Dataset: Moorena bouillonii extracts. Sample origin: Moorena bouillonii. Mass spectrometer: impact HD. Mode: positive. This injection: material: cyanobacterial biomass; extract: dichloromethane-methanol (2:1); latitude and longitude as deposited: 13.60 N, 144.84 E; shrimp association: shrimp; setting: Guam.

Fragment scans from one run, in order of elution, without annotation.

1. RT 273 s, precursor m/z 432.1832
126.011|4
169.034|9
182.043|8
360.226|22
361.230|5
396.205|100
397.208|25
398.202|33
399.206|5
432.183|5

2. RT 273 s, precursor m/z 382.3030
117.043|2
133.076|5
143.062|3
159.094|15
160.097|3
173.111|11
185.112|4
300.220|35
301.224|7
382.303|100

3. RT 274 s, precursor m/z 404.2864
105.003|7
105.040|8
109.072|8
297.211|6
334.301|15
335.301|5
402.328|58
404.287|100

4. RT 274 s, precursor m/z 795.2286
335.245|17
362.295|11
675.145|18
717.194|72
718.201|20
745.193|14
777.216|100
778.224|38
779.215|16
795.228|52

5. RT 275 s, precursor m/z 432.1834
126.011|4
169.034|9
182.043|9
360.227|21
361.231|5
396.205|100
397.208|26
398.202|33
399.206|5
432.182|4

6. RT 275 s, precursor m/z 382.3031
117.043|3
133.076|5
143.062|3
159.094|15
160.097|2
173.111|12
185.112|5
300.220|40
301.224|9
382.303|100

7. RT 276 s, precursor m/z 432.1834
126.011|4
169.034|9
182.043|9
360.227|22
361.230|5
396.205|100
397.208|25
398.203|32
399.205|5
432.183|4

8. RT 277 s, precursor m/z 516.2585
362.296|15
363.300|4
398.275|100
399.279|24
400.273|28
401.275|6
444.303|6
480.281|21
481.285|5
482.279|7

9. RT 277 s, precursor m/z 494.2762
162.090|15
362.299|12
398.275|100
399.279|26
400.273|29
426.271|40
427.275|10
428.270|11
434.255|19
436.250|11

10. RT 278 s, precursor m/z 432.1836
126.011|4
169.034|10
182.043|8
360.227|19
361.230|4
396.205|100
397.209|25
398.203|32
399.206|5
432.183|4

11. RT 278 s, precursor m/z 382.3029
117.043|2
133.076|5
143.062|2
159.094|17
173.112|11
185.112|4
223.130|2
300.221|40
301.223|8
382.303|100

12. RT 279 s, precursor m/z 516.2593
362.297|10
363.301|3
398.275|100
399.277|22
400.273|29
401.277|5
444.304|3
480.281|17
481.285|5
482.279|5

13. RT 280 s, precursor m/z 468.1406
103.024|7
105.041|100
117.043|13
167.972|7
287.130|8
301.145|17
302.153|7
364.075|34
394.186|12
468.140|31

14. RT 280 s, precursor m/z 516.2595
117.043|3
362.297|7
398.275|100
399.279|25
400.273|25
401.277|6
480.280|21
481.287|5
482.280|6

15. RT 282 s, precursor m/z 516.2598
362.297|5
398.275|100
399.279|24
400.273|25
401.277|7
480.280|24
481.283|5
482.275|6

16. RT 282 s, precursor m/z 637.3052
337.014|30
393.078|38
394.082|8
469.113|10
525.179|37
526.183|11
581.242|100
582.246|35
583.249|8
637.305|32

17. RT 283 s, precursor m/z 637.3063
147.093|7
337.013|31
393.080|35
469.113|8
525.177|40
526.183|12
581.241|100
582.245|32
583.247|7
637.304|29

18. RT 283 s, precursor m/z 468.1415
105.041|34
394.190|82
395.194|24
396.186|29
430.168|100
431.170|23
432.165|65
433.168|14
434.162|15
468.142|14

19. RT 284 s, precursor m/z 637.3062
147.093|9
337.014|37
393.079|35
394.082|7
469.112|9
525.177|44
526.179|12
581.241|100
582.245|31
637.306|27

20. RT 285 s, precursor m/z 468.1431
169.034|12
182.043|11
394.189|81
395.192|21
396.187|25
430.167|100
431.171|24
432.165|57
433.168|17
434.163|11

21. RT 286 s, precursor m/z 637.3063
147.094|8
337.014|39
393.079|36
394.083|6
469.114|8
525.178|43
526.179|12
581.242|100
582.244|34
637.305|28

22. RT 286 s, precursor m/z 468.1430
169.034|11
182.043|15
394.189|83
395.192|19
396.188|24
430.167|100
431.171|23
432.164|67
433.167|17
434.164|14

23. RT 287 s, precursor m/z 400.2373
153.038|31
166.047|9
346.247|100
347.250|23
362.293|22
364.258|22
382.224|69
383.228|18
384.223|22
400.234|15

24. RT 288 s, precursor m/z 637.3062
147.093|8
337.014|37
393.080|43
394.087|7
469.116|10
525.178|43
526.180|11
581.241|100
582.245|29
637.305|26

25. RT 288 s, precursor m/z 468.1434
169.033|9
182.044|9
394.189|75
395.194|17
396.188|23
430.167|100
431.171|25
432.165|61
433.168|16
434.161|9

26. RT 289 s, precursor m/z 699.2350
595.166|25
597.164|19
615.260|13
637.215|100
638.219|45
639.213|61
640.215|38
641.209|37
642.211|12
659.289|25

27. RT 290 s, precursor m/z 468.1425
169.033|10
182.043|12
394.189|88
395.194|22
396.188|28
430.167|100
431.170|31
432.165|60
433.167|17
434.163|13

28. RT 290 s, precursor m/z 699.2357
529.222|35
595.168|20
615.259|63
616.259|28
637.215|100
638.217|42
639.214|61
640.216|31
641.213|50
647.285|27

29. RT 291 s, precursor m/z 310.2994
88.045|3
102.063|3
228.216|100
229.219|14
310.299|14

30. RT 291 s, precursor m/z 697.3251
529.221|33
595.169|29
615.260|59
616.262|24
637.214|100
638.218|48
639.216|60
640.216|35
641.212|30
647.285|21
